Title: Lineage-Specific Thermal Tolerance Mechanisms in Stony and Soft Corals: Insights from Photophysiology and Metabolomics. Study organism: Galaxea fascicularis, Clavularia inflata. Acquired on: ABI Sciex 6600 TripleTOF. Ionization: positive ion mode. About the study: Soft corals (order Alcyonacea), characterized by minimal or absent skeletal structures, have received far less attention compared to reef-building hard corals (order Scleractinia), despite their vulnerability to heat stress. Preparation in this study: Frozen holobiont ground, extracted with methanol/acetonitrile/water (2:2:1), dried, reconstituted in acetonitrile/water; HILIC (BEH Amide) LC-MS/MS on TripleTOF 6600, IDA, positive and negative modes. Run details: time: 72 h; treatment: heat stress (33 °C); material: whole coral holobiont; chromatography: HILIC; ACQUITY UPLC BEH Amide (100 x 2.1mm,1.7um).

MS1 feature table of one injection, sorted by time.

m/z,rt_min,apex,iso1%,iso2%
245.154,0.61,8.6e6,-,-
189.127,0.61,7.2e6,-,-
149.096,0.61,6.9e6,-,-
602.429,0.61,6.3e6,-,-
552.319,0.61,4.5e6,-,-
318.242,0.61,3.8e6,-,-
405.277,0.62,1.3e7,-,-
437.347,0.62,1.1e7,-,-
456.348,0.62,1.1e7,-,-
427.321,0.62,9.7e6,-,-
411.326,0.62,8.7e6,-,-
429.373,0.62,8.2e6,-,-
551.315,0.62,7.4e6,-,-
438.300,0.62,7.0e6,-,-
629.418,0.62,6.0e6,-,-
311.164,0.62,4.5e6,-,-
353.247,0.62,3.6e6,-,-
612.342,0.62,3.2e6,-,-
456.405,0.63,1.3e7,-,-
347.237,0.63,1.1e7,-,-
329.226,0.63,6.0e6,-,-
438.336,0.63,5.0e6,-,-
278.212,0.63,3.6e6,-,-
292.191,0.63,3.6e6,-,-
330.300,0.65,1.3e7,-,-
179.143,0.65,1.3e7,-,-
442.389,0.65,9.8e6,-,-
376.248,0.65,9.5e6,-,-
355.263,0.65,9.3e6,-,-
448.270,0.65,9.1e6,-,-
477.357,0.65,9.0e6,-,-
257.129,0.65,6.8e6,-,-
428.339,0.65,6.7e6,-,-
413.342,0.65,6.7e6,-,-
390.279,0.65,6.5e6,-,-
405.315,0.65,6.5e6,-,-
434.254,0.65,6.4e6,-,-
203.143,0.65,6.3e6,-,-
472.401,0.65,6.3e6,-,-
611.286,0.65,6.1e6,-,-
343.263,0.65,5.1e6,-,-
275.201,0.65,4.8e6,-,-
324.232,0.65,4.7e6,-,-
445.333,0.65,4.7e6,-,-
357.279,0.65,4.3e6,-,-
179.107,0.65,4.2e6,-,-
163.148,0.65,3.4e6,-,-
361.274,0.65,3.0e6,-,-
126.055,0.66,1.3e7,-,-
293.211,0.66,1.3e7,-,-
257.190,0.66,1.2e7,-,-
259.206,0.66,1.2e7,-,-
241.195,0.66,1.1e7,-,-
239.180,0.66,1.1e7,-,-
339.253,0.66,1.0e7,-,-
393.301,0.66,1.0e7,-,-
303.268,0.66,7.4e6,-,-
313.274,0.66,7.4e6,-,-
734.594,0.66,5.2e6,-,-
605.421,0.66,4.8e6,-,-
277.216,0.66,4.6e6,-,-
345.242,0.66,4.4e6,-,-
426.322,0.66,4.2e6,-,-
316.227,0.66,4.1e6,-,-
279.232,0.66,4.0e6,-,-
351.253,0.66,3.6e6,-,-
429.275,0.67,7.5e6,-,-
736.609,0.67,5.7e6,-,-
613.482,0.67,4.6e6,-,-
392.243,0.68,8.7e6,-,-
533.344,0.68,5.9e6,-,-
752.567,0.68,4.5e6,-,-
555.497,0.68,4.3e6,-,-
451.234,0.68,4.3e6,-,-
612.409,0.68,4.1e6,-,-
540.478,0.68,3.3e6,-,-
376.321,0.68,2.6e6,-,-
574.511,0.68,2.3e6,-,-
558.489,0.69,1.2e7,48,-
720.542,0.69,1.1e7,54,23
774.551,0.69,3.8e6,-,-
614.428,0.69,2.7e6,-,-
830.595,0.69,2.1e6,-,-
88.076,0.69,2.0e6,-,-
305.997,0.69,1.6e6,-,-
356.352,0.70,1.1e7,24,-
833.574,0.70,3.7e6,57,-
320.257,0.70,2.6e6,-,-
831.556,0.70,1.5e6,-,-
520.509,0.70,1.4e6,-,-
682.563,0.70,1.4e6,-,-
398.203,0.71,2.2e6,-,-
343.114,0.71,1.5e6,-,-
517.348,0.72,2.0e6,-,-
771.408,0.72,1.4e6,-,-
374.363,0.73,3.3e6,-,-
461.266,0.73,1.8e6,-,-
413.193,0.73,1.7e6,-,-
403.260,0.73,1.5e6,-,-
203.129,0.73,1.1e6,-,-
300.290,0.74,1.1e7,20,-
101.071,0.74,4.4e6,-,-
149.082,0.74,4.0e6,-,-
114.091,0.74,3.0e6,-,-
420.258,0.74,2.1e6,-,-
127.073,0.74,1.4e6,-,-
130.061,0.74,1.2e6,-,-
261.108,0.74,1.2e6,-,-
226.108,0.74,1.2e6,-,-
370.202,0.74,1.1e6,-,-
110.060,0.74,1.0e6,-,-
87.055,0.76,3.6e6,-,-
369.148,0.76,2.9e6,-,-
288.290,0.76,1.4e6,-,-
168.138,0.76,1.4e6,-,-
460.269,0.76,1.3e6,-,-
84.064,0.76,1.2e6,-,-
386.399,0.77,1.1e7,28,-
126.077,0.77,8.3e6,-,-
400.415,0.77,5.3e6,28,-
111.055,0.77,4.9e6,-,-
526.302,0.77,1.3e6,-,-
385.274,0.77,1.2e6,-,-
346.332,0.78,4.3e6,-,-
328.321,0.78,2.2e6,-,-
630.479,0.78,2.0e6,-,-
746.593,0.78,1.9e6,-,-
394.162,0.78,1.4e6,-,-
74.060,0.79,3.9e6,-,-
370.368,0.79,2.0e6,-,-
732.578,0.79,1.6e6,-,-
201.127,0.79,1.0e6,-,-
538.374,0.80,6.8e6,39,-
817.487,0.80,4.6e6,57,-
360.263,0.80,4.4e6,-,-
819.502,0.80,4.2e6,43,-
617.457,0.80,1.7e6,-,-
361.274,0.80,1.6e6,-,-
474.358,0.80,1.4e6,-,-
878.569,0.81,9.8e6,59,20
438.358,0.81,9.6e6,34,-
332.231,0.81,8.2e6,-,-
615.440,0.81,2.0e6,-,-
363.253,0.81,1.7e6,-,-
339.290,0.81,1.6e6,-,-
493.279,0.81,1.4e6,-,-
215.129,0.81,1.3e6,-,-
791.471,0.82,1.2e7,48,-
793.485,0.82,7.7e6,52,-
259.206,0.82,6.5e6,-,-
589.426,0.82,6.5e6,-,-
613.482,0.82,4.3e6,43,-
591.441,0.82,4.1e6,53,-
807.443,0.82,2.8e6,44,-
674.505,0.82,2.7e6,-,-
800.531,0.82,2.6e6,58,-
338.277,0.82,2.5e6,-,-
87.391,0.82,2.3e6,-,-
256.263,0.82,2.1e6,-,-
593.457,0.82,1.9e6,-,-
615.497,0.82,1.8e6,-,-
261.221,0.82,1.5e6,-,-
258.193,0.82,1.4e6,-,-
454.124,0.82,1.3e6,-,-
177.127,0.82,1.3e6,-,-
377.251,0.82,1.2e6,-,-
378.264,0.83,1.3e7,-,-
362.326,0.83,9.6e6,25,-
319.227,0.83,7.5e6,22,-
311.258,0.83,3.1e6,-,-
585.452,0.83,2.8e6,-,-
764.529,0.83,2.2e6,-,-
587.467,0.83,1.8e6,-,-
809.457,0.83,1.8e6,-,-
129.066,0.83,1.5e6,-,-
267.179,0.83,1.4e6,-,-
766.543,0.83,1.4e6,-,-
493.244,0.83,1.3e6,-,-
154.061,0.83,1.1e6,-,-
426.322,0.84,2.2e6,-,-
427.259,0.84,1.4e6,-,-
510.379,0.85,8.6e6,33,-
160.097,0.85,6.0e6,-,-
375.289,0.85,4.4e6,30,-
574.432,0.85,4.0e6,33,-
277.216,0.85,4.0e6,-,-
423.309,0.85,2.3e6,-,-
603.405,0.85,2.1e6,-,-
357.204,0.85,1.6e6,-,-
392.243,0.87,7.3e6,-,-
332.257,0.87,5.2e6,-,-
409.331,0.87,5.0e6,-,-
335.222,0.87,3.2e6,-,-
268.300,0.87,1.4e6,-,-
318.215,0.87,1.4e6,-,-
347.221,0.87,1.1e6,-,-
151.087,0.87,9.8e5,-,-
526.302,0.87,8.9e5,-,-
405.277,0.88,8.7e6,23,-
307.227,0.88,8.1e6,22,-
393.300,0.88,7.5e6,27,-
397.295,0.88,5.1e6,-,-
98.984,0.88,5.0e6,-,-
155.010,0.88,4.7e6,-,-
331.300,0.88,4.2e6,-,-
349.310,0.88,4.0e6,26,-
279.232,0.88,3.6e6,-,-
417.298,0.88,3.3e6,-,-
422.303,0.88,3.0e6,-,-
390.264,0.88,3.0e6,-,-
289.216,0.88,2.9e6,-,-
585.365,0.88,2.7e6,-,-
325.238,0.88,2.7e6,-,-
176.985,0.88,2.6e6,-,-
597.392,0.88,1.5e6,-,-
598.397,0.88,1.3e6,-,-
161.096,0.88,1.2e6,-,-
149.096,0.88,9.4e5,-,-
165.139,0.88,9.0e5,-,-
818.504,0.89,4.0e6,-,-
631.436,0.89,2.7e6,51,-
560.416,0.89,2.0e6,-,-
363.289,0.90,8.0e6,27,-
605.421,0.90,5.3e6,44,-
254.129,0.90,4.3e6,-,-
277.227,0.90,2.6e6,-,-
196.170,0.90,2.5e6,-,-
329.247,0.90,2.3e6,-,-
261.108,0.90,2.1e6,-,-
137.060,0.90,2.0e6,-,-
195.138,0.90,1.5e6,-,-
291.195,0.90,1.5e6,-,-
346.274,0.90,9.8e5,-,-
345.243,0.90,9.8e5,-,-
347.258,0.91,7.8e6,26,-
249.185,0.91,5.6e6,-,-
179.143,0.91,3.9e6,-,-
405.261,0.91,3.2e6,-,-
588.411,0.91,3.1e6,-,-
231.174,0.91,2.5e6,-,-
72.081,0.91,1.5e6,-,-
319.263,0.91,1.3e6,-,-
268.145,0.91,1.2e6,-,-
444.275,0.91,1.1e6,-,-
139.123,0.91,1.1e6,-,-
309.206,0.91,1.0e6,-,-
293.211,0.92,7.1e6,18,-
476.301,0.92,3.2e6,-,-
140.107,0.92,3.0e6,-,-
174.987,0.92,2.5e6,-,-
158.118,0.92,2.3e6,-,-
423.326,0.92,2.0e6,-,-
379.284,0.92,1.5e6,-,-
343.114,0.92,1.4e6,-,-
579.188,0.92,1.2e6,-,-
407.263,0.92,1.1e6,-,-
546.400,0.93,1.3e7,32,-
321.279,0.93,8.2e6,21,-
303.268,0.93,6.0e6,24,-
251.201,0.93,4.7e6,-,-
568.382,0.93,4.4e6,-,-
293.284,0.93,2.5e6,-,-
780.635,0.93,1.2e6,-,-
587.560,0.93,9.2e5,-,-
272.201,0.94,7.5e6,21,-
516.426,0.94,3.7e6,44,-
441.227,0.94,2.3e6,-,-
425.338,0.94,1.3e6,-,-
421.293,0.94,8.6e5,-,-
369.264,0.95,5.6e6,20,-
389.266,0.95,4.6e6,-,-
395.145,0.95,2.3e6,-,-
502.410,0.95,2.1e6,-,-
207.124,0.95,1.5e6,-,-
189.002,0.95,1.1e6,-,-
767.622,0.96,4.2e6,-,-
604.566,0.96,3.1e6,49,-
97.040,0.96,3.0e6,-,-
569.384,0.96,2.5e6,-,-
640.439,0.96,1.8e6,-,-
618.458,0.96,1.5e6,-,-
735.560,0.96,9.8e5,-,-
611.287,0.96,9.7e5,-,-
621.416,0.96,9.6e5,-,-
429.372,0.97,4.1e6,32,-
488.395,0.97,2.8e6,-,-
428.365,0.97,2.4e6,-,-
956.555,0.97,1.6e6,58,-
604.442,0.97,1.6e6,-,-
151.087,0.97,1.3e6,-,-
561.417,0.97,1.2e6,-,-
191.000,0.97,1.1e6,-,-
90.055,0.97,9.1e5,-,-
626.424,0.99,1.8e6,-,-
145.076,0.99,9.1e5,-,-
224.093,0.99,8.9e5,-,-
237.113,0.99,8.4e5,-,-
355.248,1.00,1.3e7,25,-
168.066,1.00,1.0e7,-,-
590.427,1.00,1.0e7,40,-
353.269,1.00,9.7e6,22,-
766.619,1.00,8.2e6,-,-
228.087,1.00,2.2e6,-,-
406.353,1.00,1.7e6,-,-
210.076,1.00,1.4e6,-,-
510.379,1.00,1.3e6,-,-
598.394,1.00,1.3e6,-,-
753.607,1.00,1.3e6,-,-
177.102,1.00,8.3e5,-,-
108.044,1.01,1.6e6,-,-
628.382,1.01,1.2e6,-,-
554.493,1.01,8.9e5,-,-
187.123,1.01,8.4e5,-,-
346.332,1.01,8.4e5,-,-
96.956,1.02,2.9e6,-,-
161.107,1.02,2.0e6,-,-
188.118,1.02,1.9e6,-,-
185.082,1.02,1.8e6,-,-
136.112,1.02,1.7e6,-,-
184.087,1.02,1.3e6,-,-
212.093,1.02,1.2e6,-,-
113.107,1.02,1.1e6,-,-
130.086,1.02,9.6e5,-,-
106.065,1.02,8.5e5,-,-
166.134,1.02,8.3e5,-,-
752.604,1.03,2.6e6,-,-
586.556,1.03,2.0e6,-,-
110.097,1.03,1.5e6,-,-
202.134,1.03,1.0e6,-,-
213.088,1.03,9.5e5,-,-
275.237,1.03,8.8e5,-,-
759.597,1.03,8.7e5,-,-
137.071,1.04,7.7e6,-,-
88.514,1.04,3.2e6,-,-
530.333,1.04,1.4e6,-,-
293.247,1.04,1.0e6,-,-
768.626,1.04,9.7e5,-,-
573.507,1.04,8.8e5,-,-
558.489,1.04,8.5e5,-,-
160.087,1.05,3.5e6,-,-
398.327,1.05,2.5e6,-,-
388.241,1.05,2.2e6,-,-
79.021,1.05,1.9e6,-,-
212.118,1.05,1.2e6,-,-
225.113,1.05,1.1e6,-,-
171.067,1.05,8.6e5,-,-
99.092,1.06,2.0e6,-,-
178.109,1.06,1.7e6,-,-
356.352,1.07,1.1e7,22,-
317.211,1.07,8.7e6,24,-
548.504,1.07,2.4e6,-,-
403.284,1.07,2.3e6,-,-
200.093,1.07,2.0e6,-,-
174.077,1.07,1.9e6,-,-
203.129,1.07,1.5e6,-,-
89.071,1.07,1.2e6,-,-
738.588,1.07,9.2e5,-,-
130.061,1.07,8.7e5,-,-
276.269,1.07,8.6e5,-,-
177.077,1.07,8.0e5,-,-
710.557,1.08,7.1e6,48,15
163.098,1.08,4.8e6,-,-
451.234,1.08,3.9e6,-,-
123.067,1.08,2.4e6,-,-
164.118,1.08,2.3e6,-,-
373.199,1.08,2.0e6,-,-
186.103,1.08,1.9e6,-,-
190.109,1.08,1.9e6,-,-
337.238,1.08,1.7e6,-,-
163.087,1.08,1.7e6,-,-
433.223,1.08,1.6e6,-,-
153.114,1.08,1.5e6,-,-
254.153,1.08,1.4e6,-,-
375.215,1.08,8.9e5,-,-
368.243,1.08,8.1e5,-,-
203.104,1.08,8.1e5,-,-
109.076,1.10,9.6e6,-,-
351.217,1.10,6.7e6,27,-
189.113,1.10,2.6e6,-,-
133.076,1.10,2.3e6,-,-
201.113,1.10,1.8e6,-,-
530.493,1.10,1.4e6,-,-
534.488,1.10,1.3e6,-,-
204.124,1.10,1.3e6,-,-
360.374,1.10,1.2e6,-,-
120.081,1.10,9.5e5,-,-
219.138,1.10,9.1e5,-,-
582.364,1.10,8.9e5,-,-
333.206,1.11,4.7e6,26,-
305.211,1.11,3.2e6,-,-
96.081,1.11,2.4e6,-,-
172.087,1.11,2.1e6,-,-
119.060,1.11,1.7e6,-,-
170.092,1.11,1.5e6,-,-
178.134,1.11,1.4e6,-,-
215.129,1.11,1.4e6,-,-
435.324,1.11,1.4e6,-,-
400.379,1.11,1.2e6,-,-
165.102,1.11,1.2e6,-,-
198.103,1.11,1.1e6,-,-
